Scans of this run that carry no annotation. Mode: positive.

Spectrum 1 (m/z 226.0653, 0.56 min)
1) 106.0684 : 65
2) 108.0435 : 257
3) 113.0541 : 77
4) 120.0640 : 51
5) 124.9892 : 51
6) 125.0558 : 47
7) 125.0697 : 49
8) 126.0547 : 259
9) 127.0549 : 59
10) 128.0679 : 55
11) 152.0770 : 49
12) 154.0742 : 51
13) 163.0323 : 53
14) 163.0588 : 87
15) 165.0548 : 47
16) 167.0643 : 101
17) 168.0049 : 115
18) 179.1590 : 63
19) 184.1001 : 73
20) 186.0065 : 57
21) 195.0397 : 93
22) 206.1042 : 55
23) 207.0952 : 125
24) 208.0557 : 51
25) 209.0881 : 99
26) 209.1279 : 160
27) 222.0456 : 95
28) 226.0672 : 999

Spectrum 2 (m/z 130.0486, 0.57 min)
1) 84.0452 : 266
2) 84.0811 : 66
3) 84.9588 : 75
4) 85.0494 : 64
5) 87.1012 : 69
6) 112.0798 : 55
7) 130.0482 : 999

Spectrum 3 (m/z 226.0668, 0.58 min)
1) 83.0483 : 41
2) 88.0796 : 31
3) 106.0670 : 33
4) 108.0426 : 34
5) 109.1060 : 24
6) 113.0468 : 26
7) 114.0654 : 36
8) 121.0305 : 33
9) 126.0534 : 65
10) 152.0327 : 26
11) 155.0818 : 33
12) 163.0530 : 29
13) 163.0723 : 35
14) 164.0916 : 35
15) 165.0201 : 32
16) 166.0620 : 48
17) 167.0815 : 34
18) 179.0852 : 28
19) 191.0713 : 25
20) 191.0915 : 29
21) 202.0357 : 26
22) 204.0601 : 35
23) 207.0914 : 70
24) 209.0404 : 28
25) 209.0911 : 41
26) 209.1330 : 26
27) 222.0263 : 53
28) 226.0674 : 999

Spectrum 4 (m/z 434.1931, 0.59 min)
1) 84.0802 : 311
2) 139.0883 : 411
3) 143.1103 : 322
4) 145.0581 : 366
5) 152.0579 : 311
6) 155.1191 : 333
7) 165.0566 : 311
8) 169.0934 : 666
9) 175.0512 : 366
10) 187.0670 : 322
11) 201.0722 : 999
12) 203.0927 : 400
13) 214.1148 : 377
14) 216.0871 : 344
15) 222.0687 : 322
16) 226.1184 : 366
17) 233.1127 : 333
18) 249.0767 : 311
19) 253.0811 : 366
20) 262.0833 : 322
21) 265.1075 : 333
22) 289.1732 : 389
23) 306.1293 : 433
24) 316.0634 : 389
25) 375.1563 : 477
26) 416.1765 : 389
27) 420.0627 : 366
28) 432.1864 : 511

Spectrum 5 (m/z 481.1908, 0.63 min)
1) 135.0433 : 83
2) 163.1286 : 47
3) 166.0136 : 47
4) 200.0592 : 47
5) 203.0844 : 53
6) 220.0841 : 51
7) 226.0705 : 53
8) 241.1255 : 45
9) 246.0986 : 81
10) 247.0703 : 45
11) 252.8405 : 43
12) 272.0962 : 49
13) 277.1249 : 53
14) 278.0851 : 45
15) 280.0380 : 53
16) 295.0578 : 69
17) 297.1849 : 51
18) 298.0966 : 53
19) 301.1243 : 53
20) 311.2140 : 58
21) 367.1929 : 62
22) 382.0846 : 47
23) 390.8213 : 64
24) 434.3499 : 45
25) 463.1782 : 126
26) 478.1921 : 111
27) 479.2378 : 45
28) 481.1910 : 999

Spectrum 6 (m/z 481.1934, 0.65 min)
1) 127.0421 : 53
2) 130.0952 : 58
3) 162.0587 : 49
4) 167.0837 : 60
5) 181.0602 : 44
6) 181.0833 : 40
7) 184.0954 : 56
8) 193.0999 : 58
9) 211.0796 : 54
10) 224.1351 : 40
11) 239.0616 : 60
12) 260.1760 : 44
13) 283.9559 : 53
14) 313.1674 : 70
15) 313.2716 : 53
16) 315.0309 : 42
17) 319.1289 : 42
18) 325.1480 : 40
19) 333.1648 : 44
20) 359.1347 : 61
21) 369.0403 : 49
22) 390.1626 : 40
23) 436.1574 : 49
24) 463.1896 : 63
25) 469.6736 : 61
26) 479.1783 : 42
27) 479.2742 : 49
28) 481.1871 : 999

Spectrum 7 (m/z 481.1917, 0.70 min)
1) 120.0859 : 61
2) 166.0863 : 52
3) 166.1188 : 45
4) 170.9968 : 40
5) 174.0536 : 38
6) 185.1383 : 37
7) 213.0515 : 35
8) 214.0122 : 44
9) 235.1134 : 44
10) 239.1343 : 37
11) 240.0767 : 47
12) 244.1173 : 62
13) 251.1208 : 37
14) 261.0974 : 45
15) 271.0877 : 41
16) 272.1081 : 54
17) 314.1328 : 65
18) 330.1135 : 38
19) 336.1006 : 41
20) 367.1071 : 35
21) 385.4593 : 38
22) 414.1673 : 40
23) 424.1864 : 37
24) 425.2036 : 41
25) 437.8002 : 37
26) 478.1866 : 47
27) 479.1927 : 72
28) 481.1879 : 999

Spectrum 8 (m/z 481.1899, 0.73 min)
1) 82.0620 : 46
2) 148.0731 : 33
3) 149.0604 : 30
4) 166.0825 : 50
5) 169.0179 : 30
6) 185.0798 : 28
7) 206.1169 : 53
8) 210.0836 : 32
9) 212.1758 : 43
10) 220.1283 : 34
11) 243.0809 : 56
12) 244.0545 : 43
13) 256.0285 : 28
14) 260.0720 : 34
15) 282.0850 : 37
16) 301.1265 : 33
17) 303.0993 : 43
18) 370.4107 : 38
19) 402.0966 : 37
20) 417.0647 : 30
21) 443.0533 : 30
22) 449.1626 : 32
23) 463.1729 : 58
24) 466.1053 : 35
25) 478.6961 : 39
26) 479.1705 : 39
27) 479.2621 : 39
28) 481.1905 : 999

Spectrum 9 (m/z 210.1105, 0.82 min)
1) 87.0407 : 57
2) 89.0579 : 74
3) 109.0786 : 55
4) 110.0575 : 184
5) 111.0593 : 63
6) 121.0643 : 55
7) 148.0901 : 38
8) 150.0938 : 63
9) 164.1077 : 142
10) 165.1081 : 40
11) 170.0448 : 61
12) 177.0957 : 55
13) 177.1161 : 61
14) 187.1264 : 40
15) 191.0899 : 38
16) 194.0034 : 34
17) 200.1201 : 65
18) 204.0034 : 49
19) 210.1125 : 999

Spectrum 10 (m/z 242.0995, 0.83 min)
1) 101.0561 : 77
2) 115.0737 : 52
3) 123.1147 : 97
4) 126.0589 : 94
5) 126.0914 : 75
6) 127.0488 : 72
7) 138.0824 : 44
8) 140.0520 : 102
9) 144.0679 : 58
10) 145.0470 : 75
11) 152.0341 : 69
12) 158.0786 : 69
13) 166.0636 : 50
14) 177.1543 : 83
15) 178.0420 : 116
16) 179.0834 : 50
17) 196.0970 : 113
18) 199.0723 : 88
19) 206.0466 : 113
20) 206.0720 : 63
21) 207.0416 : 50
22) 226.0953 : 75
23) 232.0672 : 99
24) 242.1011 : 999

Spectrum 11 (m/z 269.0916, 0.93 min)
1) 84.0402 : 70
2) 84.9585 : 54
3) 110.0698 : 91
4) 111.0689 : 50
5) 139.0312 : 52
6) 152.0595 : 56
7) 152.1017 : 66
8) 157.9984 : 67
9) 165.1136 : 60
10) 168.0787 : 46
11) 170.9989 : 62
12) 175.1060 : 58
13) 178.0689 : 89
14) 179.0590 : 70
15) 181.0904 : 62
16) 192.0632 : 46
17) 201.0034 : 48
18) 202.0179 : 58
19) 205.0726 : 64
20) 207.1216 : 66
21) 212.1351 : 81
22) 225.1059 : 129
23) 249.0829 : 73
24) 251.0929 : 169
25) 252.0824 : 48
26) 258.0432 : 54
27) 258.0862 : 73
28) 269.0928 : 999

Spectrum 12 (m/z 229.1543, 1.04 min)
1) 83.0479 : 93
2) 84.0832 : 112
3) 112.0763 : 108
4) 112.9572 : 86
5) 117.9352 : 71
6) 120.0724 : 101
7) 128.9340 : 171
8) 132.0915 : 63
9) 145.9306 : 78
10) 146.0419 : 119
11) 146.0629 : 93
12) 147.0825 : 257
13) 147.1173 : 119
14) 164.1082 : 358
15) 165.0893 : 93
16) 166.0836 : 78
17) 169.0126 : 82
18) 170.0694 : 82
19) 182.1209 : 287
20) 183.1168 : 82
21) 183.1530 : 145
22) 184.1478 : 101
23) 186.9589 : 235
24) 210.1217 : 89
25) 214.1450 : 89
26) 215.1426 : 67
27) 223.0095 : 63
28) 229.1516 : 999

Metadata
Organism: Homo sapiens
Mass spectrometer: maXis
Study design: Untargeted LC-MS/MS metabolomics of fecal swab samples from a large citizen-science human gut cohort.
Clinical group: healthy
Extract: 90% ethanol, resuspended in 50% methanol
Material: feces
Title: AmericanGut3K dataset
Repository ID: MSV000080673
